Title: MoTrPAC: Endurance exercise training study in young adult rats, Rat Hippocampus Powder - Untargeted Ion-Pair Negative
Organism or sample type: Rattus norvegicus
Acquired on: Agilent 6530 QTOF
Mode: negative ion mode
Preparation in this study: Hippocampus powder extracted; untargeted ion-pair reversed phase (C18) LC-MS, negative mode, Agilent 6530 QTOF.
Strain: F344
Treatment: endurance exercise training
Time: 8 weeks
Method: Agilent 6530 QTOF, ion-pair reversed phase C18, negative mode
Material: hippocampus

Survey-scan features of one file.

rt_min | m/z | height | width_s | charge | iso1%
2.44 | 696.125 | 1.5e3 | 11 | - | -
2.44 | 545.044 | 1.5e3 | 15 | - | -
2.44 | 659.137 | 1.4e3 | 9 | - | -
2.44 | 574.096 | 1.4e3 | 12 | - | -
2.44 | 616.072 | 1.3e3 | 4 | - | -
2.44 | 689.133 | 1.2e3 | 11 | - | -
2.44 | 683.124 | 1.1e3 | 8 | - | -
2.44 | 630.114 | 1.0e3 | 7 | - | -
2.44 | 687.157 | 1.0e3 | 9 | - | -
2.44 | 760.160 | 1.0e3 | 10 | - | -
2.46 | 554.128 | 3.9e3 | 14 | - | -
2.46 | 534.072 | 2.1e3 | 11 | - | -
2.46 | 605.158 | 2.0e3 | 16 | - | -
2.46 | 536.058 | 1.9e3 | 13 | - | -
2.46 | 540.041 | 1.9e3 | 12 | - | -
2.46 | 370.080 | 1.7e3 | 25 | - | -
2.46 | 514.077 | 1.5e3 | 11 | - | -
2.46 | 325.986 | 1.4e3 | 11 | - | -
2.46 | 378.116 | 1.3e3 | 6 | - | -
2.46 | 446.067 | 1.3e3 | 18 | - | -
2.46 | 738.175 | 1.1e3 | 11 | - | -
2.46 | 416.019 | 1.0e3 | 12 | - | -
2.46 | 670.068 | 1.0e3 | 5 | - | -
2.46 | 464.036 | 1.0e3 | 7 | - | -
2.48 | 472.125 | 3.0e3 | 13 | - | -
2.48 | 423.034 | 2.7e3 | 14 | - | -
2.48 | 576.110 | 2.5e3 | 12 | - | -
2.48 | 610.055 | 1.8e3 | 9 | - | -
2.48 | 588.064 | 1.8e3 | 6 | - | -
2.48 | 594.076 | 1.5e3 | 7 | - | -
2.48 | 658.109 | 1.4e3 | 7 | - | -
2.48 | 585.099 | 1.3e3 | 10 | - | -
2.48 | 652.093 | 1.2e3 | 6 | - | -
2.48 | 554.056 | 1.1e3 | 12 | - | -
2.48 | 581.020 | 1.0e3 | 9 | - | -
2.48 | 407.068 | 1.0e3 | 18 | - | -
2.49 | 359.003 | 3.7e3 | 18 | - | -
2.49 | 552.057 | 2.1e3 | 22 | - | -
2.49 | 325.065 | 2.1e3 | 16 | - | -
2.49 | 546.042 | 2.0e3 | 23 | - | -
2.49 | 483.053 | 1.8e3 | 12 | - | -
2.49 | 560.146 | 1.7e3 | 16 | - | -
2.49 | 540.931 | 1.4e3 | 7 | - | -
2.49 | 443.003 | 1.3e3 | 8 | - | -
2.49 | 634.057 | 1.2e3 | 11 | - | -
2.49 | 565.032 | 1.1e3 | 11 | - | -
2.51 | 401.051 | 2.6e3 | 12 | - | -
2.51 | 134.048 | 2.0e3 | 10 | - | -
2.51 | 616.079 | 1.6e3 | 6 | - | -
2.51 | 523.009 | 1.5e3 | 13 | - | -
2.51 | 518.990 | 1.0e3 | 9 | - | -
2.51 | 528.068 | 1.0e3 | 8 | - | -
2.53 | 441.007 | 2.5e3 | 18 | - | -
2.53 | 516.993 | 1.3e3 | 10 | - | -
2.53 | 587.040 | 1.3e3 | 5 | - | -
2.53 | 545.004 | 1.3e3 | 4 | - | -
2.53 | 143.991 | 1.2e3 | 5 | - | -
2.53 | 738.956 | 1.0e3 | 21 | - | -
2.54 | 505.037 | 2.3e3 | 14 | - | -
2.54 | 1040.038 | 1.4e3 | 32 | - | -
2.54 | 582.002 | 1.0e3 | 6 | - | -
2.56 | 158.940 | 4.4e3 | 12 | - | -
2.56 | 552.060 | 1.6e3 | 5 | - | -
2.56 | 664.009 | 1.1e3 | 6 | - | -
2.56 | 1039.937 | 1.0e3 | 11 | - | -
2.58 | 217.004 | 2.5e3 | 15 | - | -
2.58 | 99.926 | 1.8e3 | 39 | - | -
2.58 | 117.929 | 1.6e3 | 44 | - | -
2.58 | 796.960 | 1.4e3 | 7 | 1 | 45
2.58 | 703.001 | 1.4e3 | 11 | - | -
2.58 | 636.968 | 1.3e3 | 9 | - | -
2.58 | 632.957 | 1.2e3 | 25 | - | -
2.58 | 559.042 | 1.1e3 | 11 | - | -
2.58 | 1051.941 | 1.1e3 | 14 | - | -
2.59 | 556.971 | 2.7e3 | 25 | - | -
2.59 | 216.854 | 2.5e3 | 61 | - | -
2.59 | 538.988 | 2.0e3 | 9 | - | -
2.59 | 141.018 | 1.8e3 | 9 | - | -
2.59 | 456.995 | 1.5e3 | 20 | - | -
2.59 | 299.006 | 1.4e3 | 16 | - | -
2.59 | 714.961 | 1.4e3 | 16 | - | -
2.59 | 732.933 | 1.3e3 | 17 | - | -
2.59 | 614.985 | 1.1e3 | 9 | - | -
2.59 | 476.964 | 1.1e3 | 20 | - | -
2.59 | 532.922 | 1.0e3 | 24 | - | -
2.61 | 516.954 | 1.4e3 | 25 | - | -
2.61 | 576.942 | 1.4e3 | 9 | - | -
2.61 | 674.938 | 1.3e3 | 8 | - | -
2.61 | 816.933 | 1.0e3 | 6 | - | -
2.63 | 480.985 | 1.8e3 | 22 | - | -
2.63 | 802.975 | 1.4e3 | 13 | - | -
2.63 | 498.983 | 1.3e3 | 11 | - | -
2.63 | 716.953 | 1.3e3 | 5 | - | -
2.63 | 529.924 | 1.2e3 | 7 | - | -
2.63 | 814.927 | 1.1e3 | 14 | - | -
2.63 | 398.981 | 1.0e3 | 21 | - | -
2.64 | 463.011 | 2.3e3 | 25 | - | -
2.64 | 638.971 | 2.2e3 | 20 | - | -
2.64 | 234.976 | 1.7e3 | 12 | - | -
2.64 | 656.948 | 1.5e3 | 17 | 1 | 53
